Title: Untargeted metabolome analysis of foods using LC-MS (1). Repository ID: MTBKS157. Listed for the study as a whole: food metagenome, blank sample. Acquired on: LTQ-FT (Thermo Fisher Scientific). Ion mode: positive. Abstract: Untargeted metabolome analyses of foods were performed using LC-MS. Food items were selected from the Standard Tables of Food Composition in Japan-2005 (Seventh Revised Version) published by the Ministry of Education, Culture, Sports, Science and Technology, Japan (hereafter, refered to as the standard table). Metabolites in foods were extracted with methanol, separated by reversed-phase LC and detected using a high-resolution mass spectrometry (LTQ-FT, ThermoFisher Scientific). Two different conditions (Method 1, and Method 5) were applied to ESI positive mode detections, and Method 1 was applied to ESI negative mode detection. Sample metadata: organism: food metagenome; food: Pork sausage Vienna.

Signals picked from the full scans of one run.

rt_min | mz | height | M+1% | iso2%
53.42 | 239.175 | 2.7e4 | - | -
53.42 | 510.223 | 1.9e4 | - | -
53.42 | 753.275 | 8.6e3 | - | -
53.47 | 503.164 | 9.7e3 | - | -
53.47 | 526.379 | 7.5e3 | - | -
53.47 | 753.695 | 5.9e3 | - | -
53.51 | 610.569 | 7.6e3 | - | -
53.51 | 483.721 | 6.8e3 | - | -
53.55 | 965.045 | 1.6e4 | - | -
53.55 | 878.975 | 7.4e3 | - | -
53.59 | 750.201 | 1.5e4 | - | -
53.59 | 965.295 | 1.4e4 | - | -
53.59 | 1124.099 | 7.8e3 | - | -
53.65 | 962.241 | 1.4e4 | - | -
53.74 | 932.774 | 4.3e4 | 84 | -
53.84 | 933.026 | 8.3e4 | 93 | -
53.84 | 562.071 | 1.1e4 | - | -
53.93 | 964.819 | 1.9e4 | - | -
53.93 | 287.222 | 5.5e3 | - | -
54.00 | 341.138 | 2.9e4 | - | -
54.06 | 617.258 | 1.9e4 | - | -
54.06 | 387.144 | 7.9e3 | - | -
54.06 | 839.158 | 6.4e3 | - | -
54.12 | 911.446 | 5.2e4 | 83 | -
54.18 | 516.972 | 1.2e4 | - | -
54.18 | 805.296 | 1.0e4 | - | -
54.24 | 427.196 | 1.9e4 | - | -
54.24 | 314.138 | 1.6e4 | - | -
54.24 | 612.644 | 1.3e4 | - | -
54.24 | 561.195 | 1.0e4 | - | -
54.24 | 518.834 | 6.7e3 | - | -
54.29 | 670.258 | 1.9e4 | - | -
54.34 | 671.261 | 1.7e4 | - | -
54.34 | 232.133 | 9.9e3 | - | -
54.41 | 283.262 | 4.2e3 | - | -
54.47 | 918.325 | 1.1e4 | 71 | -
54.47 | 302.232 | 9.5e3 | - | -
54.53 | 755.863 | 5.0e4 | 97 | -
54.53 | 199.029 | 6.6e3 | - | -
54.58 | 693.309 | 8.2e3 | - | -
54.65 | 820.406 | 1.5e4 | - | -
54.88 | 1122.339 | 6.3e3 | - | -
55.02 | 358.222 | 2.3e4 | - | -
55.02 | 673.218 | 9.4e3 | - | -
55.08 | 199.988 | 2.3e4 | - | -
55.13 | 172.169 | 4.2e3 | - | -
55.18 | 628.288 | 1.3e4 | - | -
55.18 | 1120.626 | 1.1e4 | - | -
55.26 | 662.237 | 2.6e4 | - | -
55.26 | 224.186 | 3.5e3 | - | -
55.32 | 457.208 | 1.1e4 | - | -
55.39 | 344.149 | 4.8e4 | 20 | -
55.45 | 404.175 | 1.2e4 | 75 | -
55.53 | 207.159 | 3.1e3 | - | -
55.63 | 617.261 | 9.3e3 | - | -
55.68 | 847.062 | 1.1e4 | - | -
55.72 | 967.425 | 1.7e4 | - | -
55.72 | 747.085 | 1.2e4 | - | -
55.72 | 518.835 | 8.3e3 | - | -
55.72 | 613.818 | 8.2e3 | - | -
55.72 | 325.212 | 6.0e3 | - | -
55.75 | 665.227 | 2.1e4 | - | -
55.75 | 964.821 | 1.8e4 | - | -
55.75 | 750.202 | 1.6e4 | - | -
55.75 | 562.950 | 1.6e4 | - | -
55.75 | 517.715 | 1.5e4 | - | -
55.75 | 1124.105 | 1.4e4 | - | -
55.75 | 561.193 | 1.4e4 | - | -
55.75 | 516.972 | 1.3e4 | - | -
55.75 | 673.220 | 1.1e4 | - | -
55.79 | 1030.297 | 7.1e4 | 70 | 54
55.79 | 717.165 | 2.2e4 | 43 | -
55.79 | 336.120 | 1.6e4 | - | -
55.79 | 959.365 | 1.6e4 | - | -
55.79 | 752.136 | 1.4e4 | - | -
55.79 | 1120.601 | 1.3e4 | - | -
55.79 | 562.070 | 1.3e4 | - | -
55.79 | 613.688 | 8.4e3 | - | -
55.85 | 614.737 | 1.7e4 | - | -
55.85 | 560.321 | 1.3e4 | - | -
55.85 | 754.134 | 1.1e4 | - | -
55.85 | 392.285 | 9.2e3 | - | -
55.92 | 518.461 | 8.1e3 | - | -
55.92 | 199.029 | 6.6e3 | - | -
56.11 | 1122.349 | 7.9e3 | - | -
56.23 | 927.457 | 6.6e4 | 93 | -
56.23 | 928.958 | 1.3e4 | - | -
56.23 | 343.116 | 7.3e3 | - | -
56.38 | 638.233 | 6.7e4 | 35 | -
56.38 | 271.092 | 3.8e4 | - | -
56.47 | 462.187 | 1.2e4 | - | -
56.47 | 677.016 | 1.1e4 | - | -
56.47 | 290.196 | 6.3e3 | - | -
56.56 | 349.128 | 2.0e4 | - | -
56.56 | 376.232 | 5.7e3 | - | -
56.56 | 255.159 | 4.7e3 | - | -
56.67 | 407.205 | 5.4e4 | 20 | -
56.67 | 424.232 | 2.5e4 | - | -
56.67 | 520.266 | 1.9e4 | - | -
56.67 | 962.243 | 1.3e4 | - | -
